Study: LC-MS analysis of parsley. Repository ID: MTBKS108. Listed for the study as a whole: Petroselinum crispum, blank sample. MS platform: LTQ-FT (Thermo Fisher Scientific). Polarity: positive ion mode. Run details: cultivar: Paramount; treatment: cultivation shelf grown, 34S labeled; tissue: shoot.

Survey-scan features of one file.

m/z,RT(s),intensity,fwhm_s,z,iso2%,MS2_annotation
612.659,4513,3.3e5,30,2,-,
287.091,4516,2.1e7,27,1,2,
573.174,4516,3.1e6,19,1,8,
735.190,4516,1.7e6,27,2,-,
600.134,4516,1.5e6,27,2,-,
203.034,4516,1.1e6,27,1,-,
477.605,4516,9.6e5,30,2,-,
878.230,4516,3.9e5,23,2,-,
859.260,4516,2.6e5,15,-,-,
592.148,4520,1.0e6,30,2,-,
328.118,4520,5.3e5,27,1,-,
244.060,4520,4.0e5,27,-,-,
746.278,4528,3.9e5,18,1,-,
535.196,4531,2.9e5,22,1,-,
518.322,4553,3.2e5,26,1,-,
679.388,4556,6.7e5,21,1,-,
696.415,4556,2.4e5,21,1,-,
220.169,4570,2.3e6,29,1,-,
186.185,4606,2.3e5,26,1,-,
489.284,4619,2.8e5,31,1,6,
518.323,4637,1.0e6,27,1,6,
273.196,4648,6.3e5,27,1,-,
1102.817,4674,1.3e6,25,1,-,
1102.566,4674,9.9e5,22,2,-,
1103.320,4674,7.2e5,22,1,-,
1102.317,4674,3.8e5,25,-,-,
478.292,4695,3.1e6,23,1,5,
359.221,4695,5.6e5,27,1,-,
341.211,4695,5.4e5,27,1,-,
337.273,4695,3.4e5,23,1,-,
836.504,4695,2.8e5,19,1,-,
599.408,4702,1.4e6,21,1,10,
672.416,4742,4.5e5,24,1,-,
637.379,4742,3.6e5,24,1,10,
655.389,4746,1.4e6,24,1,9,
478.292,4777,3.3e6,25,1,5,
955.577,4777,2.2e5,16,1,-,
599.408,4790,3.1e5,20,1,8,
234.185,4806,1.7e6,27,1,1,
497.310,4838,3.4e5,23,1,5,
515.321,4838,2.2e5,23,1,5,
353.268,4838,2.2e5,23,1,-,
532.348,4838,2.2e5,25,1,-,
655.389,4855,2.4e5,22,1,9,
200.201,4855,2.1e5,26,1,-,
520.339,4894,6.3e6,28,1,6,
583.414,4917,2.3e6,24,1,10,
517.185,4917,2.2e5,20,1,-,
455.240,4956,3.1e5,38,1,-,
433.258,4959,2.1e6,29,1,5,
903.457,4959,4.7e5,29,1,18,
471.214,4959,4.0e5,33,1,10,
450.285,4959,2.8e5,29,1,-,
251.200,4959,2.5e5,29,1,-,
859.403,4959,2.5e5,25,1,50,
373.237,4964,1.3e6,25,1,4,
355.226,4964,1.3e6,25,1,3,
395.219,4964,2.6e5,25,1,-,
520.339,4989,7.1e6,33,1,5,
1039.672,4989,6.8e5,25,1,21,
433.258,5010,2.8e5,27,1,-,
471.214,5010,2.6e5,28,1,-,
886.543,5017,2.7e5,26,1,17,
454.292,5021,3.4e6,29,1,4,
907.577,5021,3.3e5,21,1,14,
343.226,5052,4.8e5,25,1,-,
248.201,5152,6.8e5,32,1,-,
301.107,5161,4.4e5,29,1,-,C17H17O5+
233.044,5161,3.3e5,29,1,-,
480.308,5172,2.6e5,39,1,-,
271.096,5216,1.6e6,29,1,-,
695.203,5216,2.6e5,21,2,-,
203.034,5220,1.5e6,29,1,-,
244.060,5220,5.8e5,29,1,-,
560.158,5220,3.3e5,25,2,-,
496.339,5365,5.1e6,45,1,5,
991.671,5365,7.1e5,35,1,17,
825.368,5365,2.3e5,24,1,-,
522.355,5415,4.0e5,41,1,6,
618.427,5499,8.6e5,29,1,11,
601.425,5499,4.2e5,21,1,11,
583.415,5499,2.9e5,21,1,8,
522.355,5590,5.8e5,63,1,6,
618.426,5641,1.0e6,33,1,9,
635.430,5641,3.1e5,51,1,11,
583.414,5641,2.8e5,30,1,10,
601.424,5641,2.7e5,30,1,-,
698.447,5688,1.4e6,45,1,11,
719.376,5688,1.0e6,52,1,17,
663.409,5688,8.6e5,40,1,11,
645.400,5688,5.2e5,40,1,13,
703.402,5691,4.7e5,45,1,-,
501.357,5691,3.2e5,45,1,-,
617.420,5714,4.6e5,87,-,-,
635.430,5718,2.3e5,53,1,11,
393.203,5725,6.4e5,25,1,4,
353.211,5725,5.5e5,25,1,-,
371.221,5725,3.8e5,25,1,-,
409.177,5725,2.4e5,25,1,5,
710.447,5728,3.7e5,21,1,12,
731.376,5728,3.2e5,25,1,19,
693.420,5728,3.1e5,21,1,-,
601.424,5744,2.3e5,31,1,10,
618.426,5748,8.2e5,38,1,11,
719.377,5779,2.7e5,38,1,-,
698.447,5782,3.2e5,38,1,12,
1067.568,5821,2.8e5,34,3,-,
473.362,5829,2.5e5,26,1,-,
796.521,5872,2.4e5,52,-,-,
817.450,5872,2.3e5,52,1,24,
409.274,5896,2.2e5,29,1,-,
665.424,5925,2.3e5,33,1,-,
903.526,5943,7.5e5,28,1,20,
599.409,5948,2.2e6,69,1,-,
615.404,5953,2.1e6,46,1,-,
633.414,5953,3.2e5,46,1,-,
655.376,5957,2.4e5,67,1,-,
581.399,5964,4.6e5,64,1,-,
794.505,5979,3.2e5,25,1,26,
938.563,5985,1.2e6,35,1,21,
583.414,6004,5.5e5,30,1,12,
959.491,6014,1.1e6,24,1,23,
619.434,6023,9.1e5,18,1,-,
618.427,6023,7.9e5,20,-,-,
726.479,6028,7.9e5,24,1,9,
794.505,6028,4.5e5,18,1,-,
747.408,6028,4.5e5,28,1,10,
815.436,6028,3.5e5,18,1,-,
818.542,6031,2.4e5,18,1,-,
662.439,6031,2.4e5,47,1,-,
619.434,6055,2.0e6,23,1,8,
592.549,6073,3.4e5,20,1,-,
794.504,6077,4.3e5,15,1,-,
815.434,6077,2.5e5,15,1,25,
780.526,6080,8.9e5,14,1,14,
745.488,6080,6.7e5,14,1,-,
801.455,6080,3.6e5,19,1,-,
705.563,6084,3.3e5,15,1,-,
375.268,6084,2.9e5,15,-,-,
618.427,6088,2.3e6,24,-,-,
619.433,6088,1.7e6,20,1,-,
601.423,6088,8.1e5,29,1,8,
666.603,6088,3.6e5,24,1,-,
617.420,6092,5.2e5,32,-,-,
583.413,6096,3.0e5,21,1,-,
393.279,6100,2.2e5,17,1,-,
890.562,6109,2.7e5,11,1,-,
744.505,6114,8.8e5,27,1,19,
765.435,6114,2.7e5,23,1,20,
780.525,6119,6.8e5,29,1,12,
583.440,6119,2.6e5,25,1,-,
801.453,6119,2.6e5,29,1,-,
778.510,6125,7.7e5,17,1,-,
799.441,6125,4.0e5,17,1,-,
761.483,6125,3.6e5,17,1,14,
866.542,6140,8.2e5,35,1,15,
553.295,6140,3.4e5,17,-,-,
887.471,6140,2.9e5,32,1,-,
401.284,6145,3.1e5,21,1,-,
607.255,6149,2.9e6,19,1,9,
778.510,6157,4.2e5,14,1,-,
799.440,6157,2.2e5,14,-,-,
491.316,6167,8.0e5,15,1,-,
529.271,6167,3.6e5,15,1,-,
513.297,6167,3.1e5,15,-,-,
473.305,6167,2.8e5,15,-,-,
555.310,6171,7.3e5,16,1,10,
563.266,6175,1.1e6,20,1,9,
617.420,6196,5.6e6,21,1,10,
616.409,6196,1.5e6,59,-,-,
639.402,6196,1.0e6,25,1,12,
1255.819,6196,2.7e5,17,-,-,
655.376,6200,1.3e6,25,1,16,
746.521,6204,2.3e5,21,-,-,
645.415,6212,2.7e5,45,1,-,
649.410,6217,2.8e5,45,-,-,
633.414,6217,2.6e5,65,1,-,
435.289,6228,4.9e5,45,1,-,
599.409,6233,3.6e7,50,1,14,
615.405,6233,2.1e6,59,-,-,
507.346,6233,4.5e5,45,1,-,
583.415,6237,1.1e6,76,1,10,
565.404,6237,5.9e5,45,1,10,
505.331,6249,1.9e6,14,1,-,
543.287,6249,1.2e6,14,1,-,
527.313,6249,9.3e5,14,1,-,
536.374,6249,8.2e5,19,1,-,
1031.639,6249,6.8e5,14,1,-,
487.320,6249,5.4e5,14,-,-,
1026.683,6249,4.2e5,14,-,-,
1047.613,6249,3.4e5,14,-,-,
550.389,6249,3.0e5,19,1,-,
609.271,6252,1.1e6,19,1,11,
585.454,6255,5.9e5,16,1,9,
926.584,6260,1.1e6,44,1,18,
947.513,6260,5.8e5,43,1,24,
931.539,6260,2.3e5,46,1,18,
594.565,6292,2.3e5,15,1,-,
282.279,6292,2.3e5,15,-,-,
